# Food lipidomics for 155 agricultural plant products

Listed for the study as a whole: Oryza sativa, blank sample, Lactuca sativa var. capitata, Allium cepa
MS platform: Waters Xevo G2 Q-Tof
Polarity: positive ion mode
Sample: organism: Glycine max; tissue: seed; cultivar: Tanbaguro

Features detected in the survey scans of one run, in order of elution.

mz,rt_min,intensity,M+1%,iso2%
294.2054,1.01,1.6e3,-,-
155.1100,1.01,1.2e3,-,-
337.2335,1.01,1.0e3,-,-
315.2570,1.01,9.2e2,-,-
229.1108,1.01,5.5e2,-,-
228.1943,1.01,1.3e3,-,-
269.2473,1.01,1.2e3,-,-
271.1864,1.01,6.1e2,-,-
215.1284,1.01,6.0e2,-,-
267.1225,1.01,6.0e2,-,-
239.1257,1.01,1.2e3,-,-
137.0977,1.01,9.8e2,-,-
193.1217,1.01,7.2e2,-,-
167.0711,1.01,6.8e2,-,-
181.1208,1.01,5.8e2,-,-
188.9587,1.02,1.3e3,-,-
239.1299,1.02,1.2e3,-,-
167.1081,1.02,1.1e3,-,-
237.1753,1.02,1.0e3,-,-
197.1180,1.02,8.6e2,-,-
253.1778,1.02,8.1e2,-,-
269.1702,1.02,7.0e2,-,-
245.1346,1.02,6.8e2,-,-
197.1117,1.02,1.2e3,-,-
253.1451,1.02,1.1e3,-,-
288.1833,1.03,1.4e3,-,-
297.2430,1.03,9.9e2,-,-
115.0806,1.03,9.0e2,-,-
280.1610,1.03,6.7e2,-,-
181.1259,1.03,5.5e2,-,-
157.0875,1.04,1.6e3,-,-
129.1034,1.04,9.5e2,-,-
181.0878,1.04,6.6e2,-,-
246.1339,1.04,6.3e2,-,-
241.1444,1.04,1.2e3,-,-
391.2756,1.04,1.1e3,-,-
227.1665,1.04,5.7e2,-,-
293.2183,1.04,5.7e2,-,-
294.2092,1.04,1.7e3,-,-
170.1282,1.04,1.3e3,-,-
237.1503,1.04,9.0e2,-,-
245.1440,1.04,7.4e2,-,-
139.0482,1.05,1.4e3,-,-
271.1531,1.05,7.6e2,-,-
155.0735,1.05,6.4e2,-,-
217.1116,1.05,5.7e2,-,-
228.1978,1.05,1.7e3,-,-
241.1040,1.05,9.8e2,-,-
197.1538,1.05,9.8e2,-,-
225.1501,1.05,7.1e2,-,-
302.1928,1.06,6.7e2,-,-
195.1022,1.06,6.1e2,-,-
267.1644,1.06,7.6e2,-,-
311.2932,1.06,7.1e2,-,-
209.1544,1.06,5.7e2,-,-
151.0982,1.07,8.4e2,-,-
213.1500,1.07,8.1e2,-,-
195.1224,1.07,7.9e2,-,-
182.1912,1.07,6.1e2,-,-
141.0920,1.07,1.1e3,-,-
269.1363,1.07,1.0e3,-,-
239.1257,1.07,9.8e2,-,-
290.1614,1.07,6.4e2,-,-
215.1678,1.07,5.8e2,-,-
280.1655,1.07,5.4e2,-,-
255.1582,1.07,1.5e3,-,-
171.1502,1.07,1.2e3,-,-
245.1341,1.07,9.7e2,-,-
239.1615,1.08,8.3e2,-,-
277.1765,1.08,7.8e2,-,-
193.1257,1.08,7.6e2,-,-
179.1024,1.08,7.4e2,-,-
318.1922,1.08,7.2e2,-,-
274.1705,1.08,5.9e2,-,-
125.0973,1.08,5.7e2,-,-
199.1025,1.09,8.0e2,-,-
169.1254,1.09,7.1e2,-,-
283.1547,1.09,6.3e2,-,-
260.1516,1.09,1.1e3,-,-
165.0900,1.09,8.2e2,-,-
271.1551,1.09,7.1e2,-,-
251.1614,1.10,8.8e2,-,-
246.1720,1.10,8.1e2,-,-
181.1248,1.10,5.7e2,-,-
185.1177,1.10,1.2e3,-,-
197.1552,1.10,1.1e3,-,-
185.0821,1.10,1.0e3,-,-
272.1489,1.10,9.5e2,-,-
229.1080,1.10,6.5e2,-,-
209.1182,1.10,9.3e2,-,-
271.1857,1.10,9.0e2,-,-
221.1125,1.10,7.9e2,-,-
195.1412,1.10,7.5e2,-,-
253.1781,1.10,7.4e2,-,-
127.0771,1.10,6.4e2,-,-
218.1397,1.10,5.6e2,-,-
276.1420,1.11,6.9e2,-,-
269.2476,1.11,1.3e3,-,-
239.1302,1.11,1.0e3,-,-
187.0972,1.11,1.0e3,-,-
115.0772,1.11,8.0e2,-,-
288.2541,1.11,5.5e2,-,-
213.1138,1.12,1.4e3,-,-
269.2515,1.12,1.2e3,-,-
101.0616,1.12,7.2e2,-,-
225.1521,1.12,6.4e2,-,-
171.1467,1.12,1.3e3,-,-
267.1520,1.12,8.3e2,-,-
241.2157,1.12,7.5e2,-,-
239.1667,1.12,6.4e2,-,-
151.1494,1.12,6.2e2,-,-
293.1738,1.12,5.8e2,-,-
183.1036,1.13,1.6e3,-,-
213.1516,1.13,1.2e3,-,-
188.9542,1.13,8.3e2,-,-
302.1969,1.13,8.2e2,-,-
255.1258,1.13,6.9e2,-,-
253.1069,1.13,5.5e2,-,-
274.1624,1.13,1.0e3,-,-
195.1336,1.13,9.5e2,-,-
241.1449,1.13,8.9e2,-,-
251.1260,1.14,5.7e2,-,-
237.1853,1.14,5.5e2,-,-
272.1537,1.14,5.4e2,-,-
209.1203,1.14,1.0e3,-,-
280.1622,1.14,9.8e2,-,-
235.1701,1.14,9.2e2,-,-
288.1790,1.14,9.1e2,21,-
246.1696,1.14,7.0e2,-,-
225.1902,1.14,7.0e2,-,-
225.1122,1.14,1.0e3,-,-
223.1662,1.14,5.8e2,-,-
165.0943,1.15,1.0e3,-,-
311.2954,1.15,8.2e2,-,-
239.1248,1.15,7.8e2,-,-
195.1041,1.15,6.0e2,-,-
194.1180,1.15,5.6e2,-,-
269.2449,1.15,1.6e3,-,-
245.1416,1.15,7.4e2,-,-
179.1080,1.16,6.9e2,-,-
311.1816,1.16,6.3e2,-,-
225.1495,1.16,6.0e2,-,-
281.1775,1.16,5.8e2,-,-
141.0912,1.16,9.6e2,-,-
171.1390,1.16,9.4e2,-,-
188.9622,1.16,9.4e2,-,-
285.1694,1.16,6.7e2,-,-
288.2554,1.16,5.9e2,-,-
228.1966,1.17,1.5e3,-,-
223.1334,1.17,9.0e2,-,-
243.1241,1.17,6.2e2,-,-
211.1679,1.17,6.2e2,-,-
271.1580,1.17,6.0e2,-,-
234.1342,1.17,5.5e2,-,-
183.1020,1.17,1.7e3,14,-
239.1301,1.17,9.1e2,-,-
296.2195,1.17,6.7e2,-,-
245.1336,1.17,6.0e2,-,-
187.1294,1.17,7.1e2,-,-
280.1557,1.17,7.1e2,-,-
146.9767,1.17,6.9e2,-,-
271.1866,1.17,5.7e2,-,-
188.9578,1.18,1.4e3,-,-
185.1191,1.18,1.2e3,-,-
253.1431,1.18,1.1e3,-,-
302.2080,1.18,7.9e2,-,-
193.1212,1.18,5.7e2,-,-
171.1024,1.18,1.1e3,-,-
244.1570,1.18,1.1e3,-,-
269.1771,1.18,8.5e2,-,-
245.1498,1.18,8.2e2,-,-
311.2917,1.18,6.9e2,-,-
269.2492,1.19,1.1e3,-,-
199.0971,1.19,8.7e2,-,-
276.1457,1.19,7.8e2,-,-
251.1664,1.19,6.6e2,-,-
235.1306,1.19,5.9e2,-,-
197.1166,1.19,1.0e3,-,-
297.2397,1.19,7.1e2,-,-
270.2500,1.19,7.0e2,-,-
193.1420,1.19,6.4e2,-,-
241.1093,1.19,6.1e2,-,-
157.0878,1.20,1.3e3,-,-
227.2089,1.20,6.3e2,-,-
243.1269,1.20,6.2e2,-,-
255.1941,1.20,1.1e3,-,-
209.1141,1.20,9.9e2,-,-
237.1657,1.20,7.7e2,-,-
309.2119,1.20,6.6e2,-,-
229.1455,1.21,1.1e3,-,-
279.2318,1.21,6.8e2,-,-
258.1287,1.21,6.3e2,-,-
169.1224,1.21,5.5e2,-,-
213.1120,1.21,1.3e3,-,-
197.1190,1.21,6.9e2,-,-
260.1494,1.22,1.4e3,-,-
215.1274,1.22,1.1e3,-,-
241.2180,1.22,5.8e2,-,-
256.1551,1.22,5.6e2,-,-
190.9539,1.22,1.1e3,-,-
241.1427,1.22,1.1e3,-,-
391.2853,1.22,9.8e2,-,-
245.1405,1.22,9.5e2,-,-
167.1112,1.22,7.6e2,-,-
269.1406,1.22,7.6e2,-,-
193.1237,1.22,6.9e2,-,-
283.1549,1.23,6.6e2,-,-
435.3362,1.23,6.3e2,-,-
201.1136,1.23,1.2e3,-,-
274.1657,1.23,8.8e2,-,-
213.1495,1.23,8.2e2,-,-
167.0719,1.23,7.5e2,-,-
251.1886,1.23,7.1e2,-,-
151.1049,1.23,6.8e2,-,-
253.1448,1.23,1.0e3,-,-
195.0998,1.23,7.3e2,-,-
255.1562,1.24,1.3e3,-,-
293.2085,1.24,8.7e2,-,-
318.1903,1.24,8.2e2,-,-
220.1537,1.24,8.0e2,-,-
187.0969,1.24,6.8e2,-,-
185.0802,1.24,5.8e2,-,-
183.1385,1.24,5.4e2,-,-
229.1394,1.24,1.2e3,-,-
171.0980,1.24,9.3e2,-,-
171.1351,1.24,6.6e2,-,-
257.2154,1.24,6.1e2,-,-
211.0943,1.25,1.2e3,-,-
253.1846,1.25,8.1e2,-,-
197.1235,1.25,6.7e2,-,-
209.0839,1.25,5.8e2,-,-
288.1843,1.25,9.6e2,-,-
245.1423,1.25,6.3e2,-,-
185.1176,1.26,1.1e3,-,-
225.1914,1.26,9.5e2,-,-
262.1649,1.26,9.4e2,-,-
190.9570,1.26,8.9e2,-,-
181.1229,1.27,7.6e2,-,-
223.1360,1.27,6.7e2,-,-
237.1134,1.27,6.3e2,-,-
283.1603,1.27,5.9e2,-,-
311.2949,1.27,9.3e2,-,-
181.0878,1.27,5.6e2,-,-
255.1598,1.27,9.9e2,-,-
251.1657,1.27,9.6e2,-,-
129.1039,1.27,7.7e2,-,-
257.1391,1.27,5.6e2,-,-
157.0875,1.28,1.4e3,-,-
201.1133,1.28,1.1e3,-,-
209.1181,1.28,1.1e3,-,-
269.1327,1.28,1.1e3,-,-
239.1266,1.28,8.9e2,-,-
155.1081,1.29,1.4e3,19,-
239.1632,1.29,7.7e2,-,-
153.0958,1.29,7.2e2,-,-
215.1288,1.29,6.5e2,-,-
260.1518,1.29,1.2e3,-,-
253.1414,1.29,8.9e2,-,-
209.1131,1.29,6.2e2,-,-
519.3200,1.29,5.6e2,-,-
269.2482,1.30,1.4e3,-,-
267.1721,1.30,1.1e3,-,-
167.1074,1.30,1.0e3,-,-
288.1807,1.30,9.1e2,-,-
229.1429,1.30,1.2e3,-,-
193.1219,1.30,9.4e2,-,-
237.1506,1.30,8.0e2,-,-
320.1047,1.30,7.3e2,-,-
244.1550,1.30,8.9e2,-,-
246.1716,1.30,8.2e2,-,-
129.0935,1.30,7.4e2,-,-
271.1543,1.30,7.2e2,-,-
275.2630,1.30,6.8e2,-,-
209.0804,1.30,6.2e2,-,-
151.1003,1.30,5.6e2,-,-
518.3200,1.31,1.9e3,-,-
130.1616,1.31,6.2e2,-,-
225.1505,1.31,7.1e2,-,-
111.0816,1.32,1.1e3,-,-
229.1473,1.32,8.9e2,-,-
195.1207,1.32,6.6e2,-,-
137.0984,1.32,6.5e2,-,-
272.1543,1.32,5.7e2,-,-
518.3280,1.32,2.0e3,-,-
190.9612,1.32,1.3e3,-,-
187.0974,1.32,8.5e2,-,-
299.2642,1.32,6.8e2,-,-
288.1842,1.32,6.3e2,-,-
316.2750,1.33,8.8e2,-,-
121.1004,1.33,7.6e2,-,-
239.1936,1.33,6.0e2,-,-
143.0721,1.33,5.4e2,-,-
269.1411,1.33,8.5e2,-,-
255.1246,1.34,8.5e2,-,-
260.1937,1.34,6.9e2,-,-
281.1470,1.34,6.4e2,-,-
298.2756,1.34,6.3e2,-,-
280.1589,1.34,1.4e3,-,-
267.1676,1.34,1.2e3,-,-
281.2529,1.34,5.9e2,-,-
227.1684,1.34,1.0e3,-,-
195.1305,1.34,9.1e2,-,-
267.1466,1.34,7.5e2,-,-
197.1557,1.34,6.3e2,-,-
195.1424,1.34,5.8e2,-,-
229.1104,1.35,6.7e2,-,-
244.1603,1.35,6.3e2,-,-
271.1643,1.36,8.8e2,-,-
225.1438,1.36,7.6e2,-,-
297.2434,1.36,7.5e2,-,-
279.2273,1.36,5.9e2,-,-
141.0919,1.36,1.3e3,-,-
298.2726,1.36,1.1e3,-,-
281.1656,1.36,1.1e3,-,-
127.0755,1.36,1.1e3,-,-
253.1819,1.36,6.7e2,-,-
251.1291,1.36,6.5e2,-,-
151.0995,1.36,5.8e2,-,-
272.1518,1.37,6.2e2,-,-
139.0510,1.37,1.2e3,-,-
195.0993,1.37,7.1e2,-,-
185.0797,1.37,6.9e2,-,-
274.1601,1.37,5.6e2,-,-
269.2460,1.38,1.8e3,21,-
241.1432,1.38,1.1e3,-,-
241.2138,1.38,9.3e2,-,-
129.1059,1.38,5.8e2,-,-
255.2275,1.38,5.4e2,-,-
260.1509,1.39,1.1e3,-,-
253.1440,1.39,9.4e2,-,-
267.1239,1.39,8.3e2,-,-
297.2402,1.39,7.4e2,-,-
209.1174,1.39,1.3e3,-,-
251.1852,1.39,9.9e2,-,-
271.1524,1.39,9.6e2,-,-
185.1168,1.39,8.6e2,-,-
229.1807,1.39,6.1e2,-,-
170.1296,1.40,1.7e3,-,-
157.0848,1.40,1.1e3,-,-
211.0945,1.40,7.9e2,-,-
267.1537,1.40,7.1e2,-,-
225.1477,1.41,6.2e2,-,-
188.9588,1.42,1.4e3,-,-
153.0921,1.42,1.3e3,-,-
253.2180,1.42,9.0e2,-,-
171.1545,1.42,8.9e2,-,-
239.1198,1.42,7.5e2,-,-
403.2272,1.42,6.7e2,-,-
237.1472,1.43,8.6e2,-,-
270.2521,1.43,5.8e2,-,-
255.1573,1.43,1.3e3,-,-
190.9578,1.43,1.2e3,-,-
209.1585,1.43,6.3e2,-,-
209.0778,1.43,6.1e2,-,-
245.1415,1.44,1.4e3,-,-
195.1245,1.44,6.6e2,-,-
271.2318,1.44,6.2e2,-,-
155.0721,1.44,6.0e2,-,-
285.1734,1.44,5.9e2,-,-
244.1538,1.44,7.7e2,-,-
239.1322,1.44,7.6e2,-,-
255.1305,1.44,6.9e2,-,-
171.1032,1.44,1.3e3,-,-
260.1474,1.44,8.8e2,-,-
223.1000,1.44,7.8e2,-,-
217.1081,1.44,6.3e2,-,-
182.1906,1.44,6.3e2,-,-
247.2283,1.44,5.7e2,-,-
225.1122,1.45,1.2e3,-,-
139.0489,1.45,1.2e3,-,-
153.0884,1.45,9.1e2,-,-
221.1174,1.45,8.5e2,-,-
171.1496,1.45,7.4e2,-,-
333.1790,1.45,6.7e2,-,-
229.1429,1.45,1.4e3,-,-
476.2742,1.45,1.2e3,49,-
115.0764,1.45,7.7e2,-,-
209.1215,1.45,6.8e2,-,-
137.0949,1.45,6.7e2,-,-
482.4133,1.45,6.7e2,-,-
245.1382,1.45,6.3e2,-,-
257.1407,1.45,6.0e2,-,-
139.0756,1.46,1.3e3,-,-
255.1215,1.46,9.5e2,-,-
211.1660,1.46,9.4e2,-,-
296.2369,1.46,8.5e2,-,-
275.2307,1.46,7.0e2,-,-
239.2017,1.46,6.7e2,-,-
241.1443,1.46,6.0e2,-,-
173.0777,1.46,5.9e2,-,-
151.1138,1.47,7.1e2,-,-
272.1473,1.47,6.9e2,-,-
274.1657,1.47,6.8e2,-,-
269.1719,1.47,6.5e2,-,-
267.2316,1.47,6.1e2,-,-
318.2094,1.47,5.7e2,-,-
620.3611,1.47,5.7e2,-,-
274.1616,1.47,1.3e3,-,-
209.1149,1.47,1.1e3,-,-
267.1547,1.47,9.4e2,-,-
